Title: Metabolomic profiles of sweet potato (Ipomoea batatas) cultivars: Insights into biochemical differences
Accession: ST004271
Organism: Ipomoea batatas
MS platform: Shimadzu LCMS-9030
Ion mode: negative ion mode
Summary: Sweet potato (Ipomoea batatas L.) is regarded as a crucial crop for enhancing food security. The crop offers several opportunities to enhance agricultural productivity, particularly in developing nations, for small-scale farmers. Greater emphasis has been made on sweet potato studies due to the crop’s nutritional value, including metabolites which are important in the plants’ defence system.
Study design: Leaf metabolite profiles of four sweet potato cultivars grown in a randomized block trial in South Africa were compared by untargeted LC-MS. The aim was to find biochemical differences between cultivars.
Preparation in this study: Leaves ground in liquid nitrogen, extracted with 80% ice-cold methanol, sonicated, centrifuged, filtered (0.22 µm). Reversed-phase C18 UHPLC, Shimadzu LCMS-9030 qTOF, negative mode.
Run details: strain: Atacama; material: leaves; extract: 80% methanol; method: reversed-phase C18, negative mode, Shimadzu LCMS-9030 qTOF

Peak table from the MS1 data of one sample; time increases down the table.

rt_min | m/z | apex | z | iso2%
7.42 | 445.1608 | 1.2e3 | 3 | -
7.42 | 727.4142 | 1.1e3 | - | -
7.42 | 589.1521 | 1.1e3 | - | -
7.42 | 959.4677 | 1.2e3 | - | -
7.42 | 578.2066 | 1.1e3 | - | -
7.43 | 280.1777 | 4.0e3 | - | -
7.43 | 991.4105 | 1.2e3 | - | -
7.43 | 447.6383 | 2.6e3 | - | -
7.44 | 448.4408 | 2.1e3 | - | -
7.45 | 606.2452 | 1.1e3 | - | -
7.45 | 280.1734 | 3.0e3 | - | -
7.45 | 865.4640 | 2.1e3 | 1 | -
7.45 | 447.1590 | 2.3e3 | - | -
7.45 | 422.1751 | 1.3e3 | 3 | -
7.46 | 605.2425 | 2.2e3 | - | -
7.46 | 503.2194 | 2.0e3 | - | -
7.46 | 562.1647 | 1.8e3 | - | -
7.46 | 422.7612 | 1.3e3 | - | -
7.46 | 421.7418 | 1.1e3 | - | -
7.47 | 519.2139 | 4.2e3 | 1 | -
7.47 | 421.6693 | 1.4e3 | - | -
7.48 | 551.2165 | 3.1e3 | - | -
7.48 | 589.1496 | 1.1e3 | - | -
7.49 | 541.1946 | 1.5e3 | - | -
7.49 | 557.2128 | 1.4e3 | - | -
7.49 | 561.1563 | 1.2e3 | - | -
7.49 | 489.2797 | 1.1e3 | - | -
7.49 | 421.6207 | 1.0e3 | - | -
7.49 | 447.1828 | 2.6e3 | - | -
7.49 | 465.3053 | 2.1e3 | 1 | -
7.49 | 873.4478 | 1.3e3 | - | -
7.50 | 588.4321 | 2.2e3 | - | -
7.50 | 421.8784 | 9.9e2 | - | -
7.50 | 447.9931 | 1.3e3 | - | -
7.51 | 280.1781 | 1.4e3 | - | -
7.51 | 589.4358 | 1.1e3 | - | -
7.51 | 856.5086 | 1.2e3 | - | -
7.52 | 567.3512 | 1.8e3 | - | -
7.52 | 447.9187 | 1.2e3 | - | -
7.52 | 822.5383 | 2.1e3 | - | -
7.52 | 654.3060 | 1.7e3 | - | -
7.52 | 447.9795 | 1.1e3 | - | -
7.52 | 407.1881 | 1.1e3 | - | -
7.53 | 447.7329 | 1.6e3 | - | -
7.53 | 367.2649 | 1.3e3 | - | -
7.53 | 559.3143 | 1.2e3 | - | -
7.54 | 447.8184 | 1.6e3 | - | -
7.54 | 153.8683 | 1.0e3 | - | -
7.55 | 353.2494 | 3.0e3 | - | -
7.55 | 636.2561 | 2.0e3 | 1 | -
7.56 | 447.2050 | 1.3e3 | - | -
7.56 | 845.4977 | 1.1e3 | 1 | -
7.56 | 855.5051 | 2.5e3 | - | -
7.56 | 542.1512 | 1.6e3 | - | -
7.57 | 872.5066 | 1.7e3 | - | -
7.57 | 469.2848 | 1.5e3 | - | -
7.57 | 867.4792 | 1.0e3 | - | -
7.57 | 521.2295 | 3.0e3 | - | -
7.57 | 894.4992 | 1.1e3 | - | -
7.57 | 353.0883 | 1.1e3 | - | -
7.58 | 255.1780 | 2.8e3 | - | -
7.58 | 255.2332 | 2.4e3 | - | -
7.58 | 543.2105 | 1.7e3 | - | -
7.58 | 447.4060 | 1.1e3 | - | -
7.58 | 255.1741 | 3.8e3 | - | -
7.59 | 426.2612 | 1.5e3 | - | -
7.59 | 525.1807 | 1.8e3 | - | -
7.59 | 505.2350 | 1.6e3 | - | -
7.59 | 847.5115 | 1.3e3 | - | -
7.59 | 577.1858 | 1.1e3 | - | -
7.60 | 571.1832 | 9.9e2 | - | -
7.60 | 527.2168 | 1.4e3 | - | -
7.60 | 564.1791 | 1.3e3 | - | -
7.60 | 481.2106 | 1.0e3 | - | -
7.60 | 513.3142 | 1.4e3 | - | -
7.60 | 423.8475 | 1.0e3 | - | -
7.61 | 379.1588 | 4.1e3 | 1 | -
7.61 | 398.1329 | 3.2e3 | 1 | -
7.61 | 559.2283 | 1.8e3 | 1 | -
7.61 | 642.3973 | 1.1e3 | - | -
7.61 | 466.1674 | 2.2e3 | - | -
7.61 | 473.2685 | 3.4e3 | 1 | -
7.62 | 408.1618 | 2.0e3 | - | -
7.62 | 400.1305 | 1.2e3 | - | -
7.62 | 423.4016 | 1.1e3 | - | -
7.62 | 651.2480 | 1.8e3 | 1 | -
7.64 | 467.1695 | 1.0e3 | - | -
7.67 | 583.3170 | 3.3e3 | - | -
7.68 | 584.3203 | 1.0e3 | - | -
7.68 | 921.4941 | 1.3e3 | - | -
7.68 | 200.8588 | 1.3e3 | - | -
7.69 | 623.2523 | 1.3e3 | - | -
7.70 | 321.2119 | 1.6e3 | - | -
7.72 | 873.5274 | 1.4e3 | - | -
7.72 | 450.6375 | 1.0e3 | - | -
7.73 | 551.1956 | 2.2e3 | - | -
7.73 | 900.5465 | 1.3e3 | - | -
7.73 | 519.2620 | 1.0e3 | - | -
7.74 | 921.5209 | 3.4e3 | 1 | -
7.74 | 585.2438 | 2.0e3 | - | -
7.74 | 531.2504 | 1.9e3 | - | -
7.74 | 281.2490 | 3.0e3 | 1 | -
7.74 | 899.5439 | 2.5e3 | - | -
7.74 | 507.2271 | 1.7e3 | - | -
7.74 | 451.0415 | 1.1e3 | - | -
7.74 | 449.9004 | 1.1e3 | 3 | -
7.74 | 547.2452 | 4.0e3 | 1 | -
7.74 | 568.1697 | 1.7e3 | 1 | -
7.74 | 449.7517 | 1.4e3 | - | -
7.74 | 597.1997 | 1.3e3 | - | -
7.74 | 450.7359 | 9.9e2 | 3 | -
7.74 | 450.7861 | 9.9e2 | - | -
7.75 | 590.1951 | 2.0e3 | 1 | -
7.75 | 594.1922 | 1.3e3 | - | -
7.75 | 924.5115 | 1.2e3 | 1 | -
7.76 | 607.2577 | 2.0e3 | - | -
7.76 | 617.1814 | 1.2e3 | - | -
7.76 | 589.1858 | 1.7e3 | - | -
7.77 | 518.2591 | 3.7e3 | - | -
7.77 | 449.9312 | 1.0e3 | - | -
7.77 | 569.2259 | 2.4e3 | - | -
7.77 | 553.2321 | 1.8e3 | - | -
7.77 | 715.5129 | 1.3e3 | - | -
7.78 | 714.5094 | 2.8e3 | - | -
7.78 | 449.7086 | 1.4e3 | - | -
7.78 | 450.7100 | 1.4e3 | - | -
7.80 | 547.1813 | 1.2e3 | - | -
7.81 | 449.4234 | 1.3e3 | - | -
7.82 | 450.7591 | 1.2e3 | - | -
7.82 | 442.1672 | 3.1e3 | 1 | -
7.82 | 594.3974 | 1.9e3 | - | -
7.83 | 384.1615 | 2.3e3 | - | -
7.83 | 356.1614 | 1.3e3 | - | -
7.84 | 355.1588 | 3.7e3 | - | -
7.84 | 374.1328 | 2.5e3 | - | -
7.84 | 480.3113 | 1.8e3 | 1 | -
7.84 | 921.4960 | 1.5e3 | - | -
7.84 | 485.2834 | 1.0e3 | - | -
7.85 | 281.1854 | 3.0e3 | - | -
7.86 | 281.1769 | 2.3e3 | - | -
7.86 | 449.4141 | 1.1e3 | - | -
7.93 | 765.5177 | 1.1e3 | 1 | -
7.96 | 515.2790 | 3.2e3 | 1 | -
7.96 | 437.2684 | 9.9e2 | - | -
7.96 | 620.2608 | 2.3e3 | - | -
7.98 | 381.1751 | 9.8e2 | - | -
8.02 | 710.3412 | 2.3e3 | - | -
8.02 | 117.9282 | 2.1e3 | - | -
8.02 | 353.2492 | 1.3e3 | - | -
8.02 | 499.3651 | 1.2e3 | - | -
8.02 | 468.1831 | 1.7e3 | - | -
8.02 | 145.9261 | 1.6e3 | - | -
8.02 | 851.5213 | 1.4e3 | - | -
8.03 | 535.3869 | 4.2e3 | - | -
8.03 | 132.9231 | 3.5e3 | - | -
8.03 | 136.8915 | 2.5e3 | - | -
8.03 | 311.2021 | 4.2e3 | 1 | -
8.03 | 179.0349 | 1.4e3 | - | -
8.03 | 101.9335 | 1.3e3 | - | -
8.03 | 476.2873 | 2.1e3 | - | -
8.03 | 409.3118 | 1.9e3 | 1 | -
8.03 | 976.5872 | 1.4e3 | 1 | -
8.04 | 536.3894 | 1.7e3 | - | -
8.04 | 130.9439 | 2.7e3 | - | -
8.05 | 995.5745 | 4.4e3 | - | -
8.05 | 852.5226 | 1.0e3 | - | -
8.05 | 959.8115 | 1.4e3 | - | -
8.06 | 996.5778 | 2.7e3 | 1 | -
8.06 | 962.6069 | 4.3e3 | 1 | -
8.08 | 795.5286 | 1.1e3 | - | -
8.09 | 443.2484 | 3.0e3 | 1 | -
8.09 | 489.2547 | 1.0e3 | - | -
8.10 | 479.2253 | 2.4e3 | - | -
8.11 | 481.2227 | 1.1e3 | - | -
8.12 | 515.2436 | 1.0e3 | - | -
8.19 | 403.2860 | 3.3e3 | - | -
8.20 | 404.2894 | 1.0e3 | - | -
8.20 | 145.9290 | 1.1e3 | - | -
8.23 | 637.2680 | 1.8e3 | - | -
8.24 | 578.2565 | 1.0e3 | - | -
8.26 | 575.4550 | 1.0e3 | - | -
8.27 | 574.4524 | 2.2e3 | - | -
8.39 | 791.5334 | 1.6e3 | - | -
8.41 | 619.4819 | 4.1e3 | - | -
8.44 | 327.2911 | 1.6e3 | 1 | -
8.44 | 620.4815 | 1.4e3 | - | -
8.46 | 341.2702 | 1.0e3 | - | -
8.47 | 409.3119 | 1.4e3 | - | -
8.47 | 835.5234 | 1.0e3 | - | -
8.48 | 433.3459 | 2.3e3 | - | -
8.51 | 858.5069 | 1.2e3 | 1 | -
8.52 | 822.5521 | 1.3e3 | - | -
8.53 | 779.5483 | 1.3e3 | - | -
8.53 | 921.4915 | 1.2e3 | 1 | -
8.54 | 478.3032 | 2.1e3 | 1 | -
8.54 | 452.2870 | 1.5e3 | - | -
8.54 | 740.5698 | 3.3e3 | 1 | -
8.54 | 789.5177 | 1.6e3 | - | -
8.55 | 145.9272 | 1.3e3 | - | -
8.55 | 838.5464 | 1.1e3 | - | -
